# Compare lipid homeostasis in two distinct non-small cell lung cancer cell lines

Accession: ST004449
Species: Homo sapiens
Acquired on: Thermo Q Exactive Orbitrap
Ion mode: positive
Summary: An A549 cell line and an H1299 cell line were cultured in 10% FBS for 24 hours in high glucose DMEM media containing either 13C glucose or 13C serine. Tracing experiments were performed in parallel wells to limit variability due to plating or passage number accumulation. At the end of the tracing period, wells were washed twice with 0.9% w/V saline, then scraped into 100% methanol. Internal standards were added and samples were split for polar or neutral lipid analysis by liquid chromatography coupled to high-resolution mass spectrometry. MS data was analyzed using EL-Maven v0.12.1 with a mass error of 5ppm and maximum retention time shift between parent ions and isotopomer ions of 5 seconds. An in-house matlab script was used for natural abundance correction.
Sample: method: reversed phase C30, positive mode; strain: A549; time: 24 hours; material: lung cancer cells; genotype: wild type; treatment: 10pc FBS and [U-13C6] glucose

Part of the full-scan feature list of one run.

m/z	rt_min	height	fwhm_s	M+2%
747.547	17.56	5.7e5	8	-
1502.158	17.56	5.3e5	15	109
1506.171	17.56	4.2e5	10	-
1473.130	17.56	4.0e5	17	-
926.582	17.56	4.0e5	20	-
1512.190	17.56	2.9e5	5	-
883.601	17.56	2.8e5	4	-
722.562	17.56	2.7e5	6	-
368.388	17.56	2.7e5	19	-
367.376	17.56	2.2e5	13	-
382.316	17.56	2.0e5	15	-
1493.122	17.58	8.5e5	15	54
720.533	17.58	6.9e5	6	-
952.599	17.58	2.7e5	11	-
1510.184	17.58	2.4e5	13	-
750.558	17.59	9.7e5	7	-
755.574	17.59	9.7e5	7	42
749.555	17.59	9.2e5	5	-
748.551	17.59	6.7e5	6	-
711.516	17.59	3.8e5	10	-
608.551	17.59	2.8e5	20	-
713.521	17.59	2.6e5	5	-
751.562	17.61	1.3e6	8	104
779.640	17.61	5.0e5	25	-
1501.153	17.61	4.4e5	16	-
1507.171	17.61	3.9e5	14	-
979.901	17.61	3.4e5	7	-
1513.198	17.61	2.2e5	5	-
725.657	17.62	1.2e6	13	-
1519.137	17.62	7.2e5	17	-
947.634	17.62	4.1e5	8	-
1516.128	17.62	4.0e5	9	-
916.632	17.62	2.8e5	8	-
253.078	17.62	2.0e5	20	-
642.585	17.63	1.2e6	8	-
935.632	17.63	1.1e6	8	46
634.558	17.63	9.9e5	9	-
727.664	17.63	9.6e5	12	-
778.636	17.63	5.1e5	25	-
783.653	17.63	4.7e5	13	-
949.645	17.63	4.4e5	5	-
902.614	17.63	4.4e5	7	-
781.646	17.63	3.8e5	24	-
714.688	17.63	3.6e5	35	-
944.622	17.63	3.4e5	10	-
841.562	17.63	2.7e5	13	-
943.659	17.63	2.5e5	6	-
509.504	17.63	2.5e5	6	-
932.622	17.65	1.1e6	8	42
917.635	17.65	3.7e5	10	-
914.625	17.65	3.3e5	8	-
387.345	17.65	2.4e5	8	-
919.644	17.65	2.4e5	8	-
1549.169	17.65	1.9e5	6	-
645.629	17.66	4.2e5	21	-
635.561	17.68	9.4e5	8	-
644.591	17.68	8.5e5	8	-
592.570	17.68	6.1e5	6	37
893.586	17.68	5.9e5	7	48
775.569	17.68	5.3e5	8	-
898.602	17.68	5.2e5	8	-
897.598	17.68	4.1e5	6	-
946.634	17.68	3.3e5	5	-
762.671	17.69	1.3e6	26	-
641.581	17.69	1.2e6	8	-
590.563	17.69	1.0e6	6	-
720.640	17.69	1.0e6	10	-
588.556	17.69	9.7e5	4	-
709.548	17.69	9.3e5	7	-
780.588	17.69	9.2e5	11	-
781.590	17.69	7.6e5	9	-
721.587	17.69	7.3e5	4	-
779.580	17.69	7.2e5	8	-
776.571	17.69	7.0e5	7	-
777.575	17.69	6.8e5	10	-
921.617	17.69	6.6e5	8	34
726.661	17.69	6.5e5	8	-
918.604	17.69	6.4e5	7	-
778.577	17.69	5.9e5	8	-
586.549	17.69	5.8e5	6	-
836.544	17.69	5.4e5	18	-
577.518	17.69	5.3e5	12	-
899.606	17.69	5.2e5	10	60
811.703	17.69	4.8e5	28	-
915.629	17.69	4.7e5	8	-
656.560	17.69	4.6e5	5	-
774.567	17.69	4.3e5	8	-
716.568	17.69	4.1e5	5	-
625.518	17.69	3.7e5	8	-
584.543	17.69	3.6e5	5	-
762.700	17.69	3.5e5	37	-
646.599	17.69	3.3e5	6	-
773.728	17.69	3.2e5	11	-
727.608	17.69	3.0e5	5	-
680.640	17.69	3.0e5	18	-
521.504	17.69	2.9e5	10	-
478.316	17.69	2.8e5	11	-
912.557	17.69	2.7e5	10	-
782.649	17.69	2.7e5	13	-
913.622	17.69	2.7e5	8	-
583.540	17.69	2.4e5	5	-
653.550	17.69	2.0e5	7	-
777.634	17.70	9.3e5	26	-
909.548	17.70	3.4e5	7	-
840.558	17.70	2.9e5	17	-
449.294	17.72	4.1e5	19	-
432.274	17.72	2.5e5	16	-
725.688	17.72	2.1e5	13	-
670.632	17.73	4.1e5	8	-
734.667	17.73	3.6e5	24	-
389.064	17.73	3.1e5	4	-
463.389	17.73	2.6e5	18	-
420.347	17.73	2.6e5	7	-
371.204	17.73	2.2e5	6	-
673.588	17.73	2.1e5	8	-
540.332	17.75	1.3e6	12	-
816.589	17.75	1.2e6	7	-
780.552	17.75	9.6e5	7	-
820.585	17.75	9.5e5	7	-
806.567	17.75	8.0e5	9	-
684.541	17.75	4.3e5	7	-
1042.948	17.75	3.7e5	16	-
436.342	17.75	3.3e5	10	-
875.677	17.75	2.3e5	7	-
745.661	17.76	9.6e5	33	-
1026.917	17.76	9.2e5	8	-
823.596	17.76	8.3e5	7	-
506.348	17.76	6.9e5	7	-
625.588	17.76	6.8e5	9	-
825.644	17.76	6.5e5	15	-
822.598	17.76	6.5e5	6	-
895.648	17.76	6.2e5	38	-
497.467	17.76	5.8e5	11	-
736.530	17.76	5.7e5	7	-
725.612	17.76	5.2e5	5	-
839.554	17.76	5.1e5	19	-
698.649	17.76	5.0e5	14	-
825.609	17.76	4.5e5	7	-
603.535	17.76	4.3e5	13	-
484.269	17.76	4.1e5	8	-
371.054	17.76	3.5e5	9	-
400.320	17.76	3.4e5	17	-
371.315	17.76	3.4e5	8	-
450.285	17.76	3.2e5	6	-
738.505	17.76	3.1e5	3	-
846.602	17.76	2.9e5	5	-
625.551	17.76	2.7e5	4	-
737.611	17.77	8.3e5	5	-
574.316	17.77	6.5e5	10	-
704.556	17.77	6.2e5	3	-
961.890	17.77	5.6e5	16	-
466.259	17.77	4.1e5	8	-
967.880	17.77	3.8e5	9	-
780.642	17.77	3.8e5	9	-
672.496	17.77	3.5e5	6	-
744.546	17.79	1.2e6	8	-
770.509	17.79	6.1e5	8	-
541.335	17.79	5.2e5	11	-
1014.917	17.79	3.4e5	12	-
672.612	17.79	3.3e5	9	-
370.201	17.80	9.1e5	19	-
697.646	17.80	8.7e5	32	-
801.641	17.80	8.6e5	17	-
1027.921	17.80	7.2e5	7	-
696.564	17.80	6.0e5	5	-
546.285	17.80	4.9e5	9	-
231.093	17.80	3.4e5	13	-
739.616	17.80	3.2e5	4	-
391.284	17.80	3.1e5	17	-
279.093	17.80	2.4e5	14	-
698.568	17.81	7.8e5	6	-
794.560	17.81	4.0e5	21	-
298.274	17.81	3.5e5	11	-
696.648	17.81	2.5e5	9	-
765.539	17.83	1.2e6	17	-
700.578	17.83	5.2e5	8	-
791.553	17.84	1.0e6	14	-
271.220	17.84	4.7e5	142	-
759.523	17.85	1.1e6	8	-
742.496	17.85	1.0e6	7	-
698.512	17.85	9.1e5	12	-
387.135	17.85	7.8e5	8	-
1384.975	17.85	7.0e5	7	-
552.331	17.85	6.3e5	7	-
687.441	17.85	4.9e5	3	-
270.880	17.85	3.5e5	7	-
662.446	17.85	3.2e5	8	-
495.265	17.87	1.2e6	6	-
551.329	17.87	9.0e5	7	-
1347.881	17.87	7.5e5	5	-
551.298	17.87	7.2e5	7	-
495.235	17.87	5.5e5	5	-
648.429	17.87	5.4e5	6	-
899.532	17.87	5.0e5	8	-
369.383	17.87	4.5e5	36	-
496.236	17.87	3.7e5	5	-
215.026	17.87	3.0e5	7	-
764.535	17.88	1.1e6	10	-
702.414	17.88	5.2e5	7	-
228.093	17.88	2.8e5	7	-
229.101	17.90	4.4e5	7	-
756.515	17.90	3.4e5	7	-
679.576	17.90	3.4e5	4	-
636.496	17.91	3.5e5	11	-
607.366	17.91	3.3e5	12	-
818.606	17.92	9.0e5	11	-
701.410	17.92	8.0e5	8	-
705.632	17.92	2.9e5	22	-
371.204	17.92	2.5e5	6	-
646.633	17.92	2.1e5	5	-
783.623	17.94	4.8e5	12	-
764.628	17.94	2.7e5	8	-
551.309	17.95	4.0e5	4	-
866.636	17.95	2.2e5	7	-
371.054	17.95	2.1e5	6	-
895.647	17.97	6.9e5	10	-
825.610	17.97	5.2e5	12	-
634.567	17.97	4.5e5	6	-
711.566	17.97	4.4e5	5	-
824.611	17.97	2.3e5	6	-
807.639	17.97	2.2e5	8	-
744.662	17.98	7.9e5	21	-
779.580	17.98	5.0e5	6	84
653.551	17.98	4.9e5	5	-
656.560	17.98	3.4e5	6	-
719.620	17.98	3.1e5	8	-
658.569	17.98	2.6e5	5	-
715.691	17.98	2.1e5	6	-
822.601	17.99	7.1e5	13	-
629.550	17.99	6.8e5	7	-
497.467	17.99	5.3e5	16	-
762.700	17.99	3.5e5	10	-
875.679	17.99	2.7e5	6	-
792.554	18.01	1.1e6	8	-
795.563	18.01	9.2e5	8	-
879.653	18.01	7.4e5	9	-
711.717	18.01	6.4e5	13	-
704.522	18.01	6.1e5	8	-
679.635	18.01	5.3e5	19	-
632.559	18.01	5.1e5	9	-
785.628	18.01	4.7e5	15	-
698.649	18.01	4.1e5	11	-
896.651	18.01	3.8e5	7	-
416.373	18.01	3.7e5	18	-
694.563	18.01	3.3e5	11	-
631.557	18.01	2.9e5	5	-
382.316	18.01	2.6e5	15	-
400.321	18.01	2.6e5	19	-
762.671	18.02	1.3e6	13	15
695.569	18.02	6.7e5	8	-
718.672	18.02	6.6e5	14	-
714.686	18.02	4.9e5	22	-
707.533	18.02	4.8e5	7	-
700.582	18.02	4.7e5	8	-
698.578	18.02	3.8e5	9	-
541.335	18.02	3.7e5	10	-
727.711	18.02	3.2e5	15	-
466.259	18.02	2.7e5	16	-
756.697	18.02	2.7e5	14	-
780.613	18.02	2.6e5	5	-
464.373	18.05	1.1e6	14	-
625.588	18.05	5.3e5	13	-
283.263	18.05	2.1e5	16	-
463.389	18.05	2.1e5	15	-
746.512	18.06	1.2e6	9	-
540.332	18.06	8.6e5	12	-
693.562	18.06	8.2e5	10	-
778.606	18.06	7.0e5	13	-
602.415	18.06	6.1e5	6	-
554.550	18.06	4.8e5	8	-
574.316	18.06	4.4e5	10	-
811.703	18.06	3.7e5	15	-
697.576	18.06	2.7e5	6	-
762.483	18.06	2.5e5	7	-
1448.047	18.08	1.3e6	4	41
1451.059	18.08	9.2e5	6	45
757.545	18.08	8.6e5	6	-
583.508	18.08	7.8e5	6	-
827.657	18.08	6.7e5	9	48
484.282	18.08	5.9e5	7	-
677.522	18.08	5.0e5	7	-
506.348	18.08	4.4e5	14	-
487.292	18.08	4.1e5	6	-
968.881	18.08	2.5e5	15	-
546.285	18.08	2.2e5	19	-
450.285	18.08	2.2e5	6	-
361.273	18.08	2.1e5	8	-
432.274	18.08	2.1e5	13	-
820.635	18.09	1.2e6	8	-
448.290	18.09	1.2e6	20	-
819.633	18.09	1.1e6	8	-
798.597	18.09	8.0e5	10	-
1474.060	18.09	6.0e5	5	49
780.553	18.09	4.5e5	11	-
586.519	18.09	4.1e5	7	-
364.260	18.09	3.9e5	6	-
795.709	18.09	3.6e5	18	-
710.685	18.09	3.0e5	16	-
266.284	18.09	2.8e5	4	-
436.342	18.09	2.7e5	19	-
1464.100	18.09	2.6e5	3	-
502.293	18.09	2.1e5	12	-
660.603	18.09	1.9e5	10	-
801.610	18.11	1.1e6	18	-
396.420	18.11	6.6e5	20	-
1477.073	18.11	5.8e5	8	48
733.624	18.11	2.8e5	7	-
364.283	18.11	2.5e5	6	-
401.352	18.11	2.4e5	20	-
521.504	18.11	2.1e5	13	-
297.242	18.11	1.9e5	9	-
779.628	18.12	1.2e6	8	-
298.274	18.12	2.3e5	23	-
780.632	18.13	1.0e6	8	-
786.744	18.13	7.0e5	8	-
777.622	18.13	5.2e5	7	-
778.624	18.13	4.3e5	5	-
803.618	18.13	3.9e5	14	-
770.713	18.13	3.6e5	8	-
648.648	18.13	3.3e5	13	-
757.696	18.13	2.9e5	8	-
781.636	18.15	1.3e6	8	53
719.608	18.15	5.4e5	8	-
772.525	18.15	4.8e5	8	-
779.724	18.15	2.7e5	7	-
675.678	18.15	2.7e5	7	-
609.524	18.15	2.1e5	10	-
907.684	18.15	2.1e5	8	-
738.744	18.16	5.5e5	13	-
818.568	18.16	2.6e5	6	-
672.525	18.16	2.4e5	16	-
775.537	18.16	2.4e5	7	-
711.640	18.16	2.0e5	10	-
671.637	18.16	1.9e5	4	-
1057.968	18.18	1.2e6	8	-
1093.958	18.18	7.4e5	8	27
1177.905	18.18	7.3e5	8	39
779.567	18.18	4.6e5	8	-
861.620	18.18	3.6e5	16	-
279.093	18.18	2.8e5	21	-
771.713	18.18	2.8e5	6	-
1041.929	18.19	7.4e5	7	-
371.315	18.19	3.5e5	20	-
253.078	18.19	2.6e5	12	-
1071.976	18.19	2.3e5	5	-
368.388	18.19	1.9e5	18	-
843.637	18.21	6.3e5	18	86
1022.977	18.21	3.0e5	3	-
371.054	18.21	2.6e5	4	-
1097.987	18.21	2.1e5	5	-
520.508	18.22	1.1e6	6	-
538.519	18.22	9.2e5	6	-
814.558	18.22	7.6e5	14	-
655.566	18.22	5.7e5	5	-
776.543	18.22	4.7e5	7	-
366.373	18.22	4.5e5	18	-
528.535	18.22	4.4e5	5	-
851.661	18.22	4.3e5	9	-
530.542	18.22	4.2e5	5	-
660.582	18.22	3.6e5	6	-
391.284	18.22	3.3e5	20	-
546.546	18.22	3.1e5	5	-
631.557	18.23	8.4e5	8	-
847.648	18.23	7.7e5	12	79
729.611	18.23	7.6e5	8	-
730.559	18.23	7.5e5	8	-
634.567	18.23	6.7e5	8	-
550.559	18.23	4.7e5	4	-
641.594	18.23	4.2e5	11	-
725.597	18.23	4.0e5	5	-
329.159	18.23	3.8e5	22	-
548.553	18.23	3.7e5	3	-
862.625	18.23	3.5e5	8	-
642.595	18.23	3.3e5	8	-
838.558	18.23	2.7e5	9	-
544.539	18.23	2.1e5	4	-
225.196	18.23	1.9e5	17	-
726.600	18.25	4.8e5	5	-
934.637	18.25	2.3e5	5	-
703.538	18.26	7.4e5	7	-
635.571	18.26	5.1e5	8	-
1497.157	18.27	1.1e6	7	-
722.587	18.27	9.0e5	16	-
739.634	18.27	8.0e5	5	-
728.607	18.27	5.2e5	8	-
906.607	18.27	4.8e5	5	-
735.624	18.27	4.7e5	12	-
889.580	18.27	4.6e5	7	-
362.225	18.27	3.2e5	8	-
658.624	18.27	3.0e5	22	-
1546.256	18.30	1.0e6	7	68
846.645	18.30	6.8e5	15	-
954.613	18.30	6.3e5	12	-
1494.145	18.30	5.3e5	4	-
1500.167	18.32	9.8e5	8	80
1498.160	18.32	8.2e5	7	-
807.604	18.32	7.6e5	4	-
1743.452	18.33	4.6e5	6	-
808.581	18.35	7.6e5	12	-
705.562	18.35	7.3e5	3	-
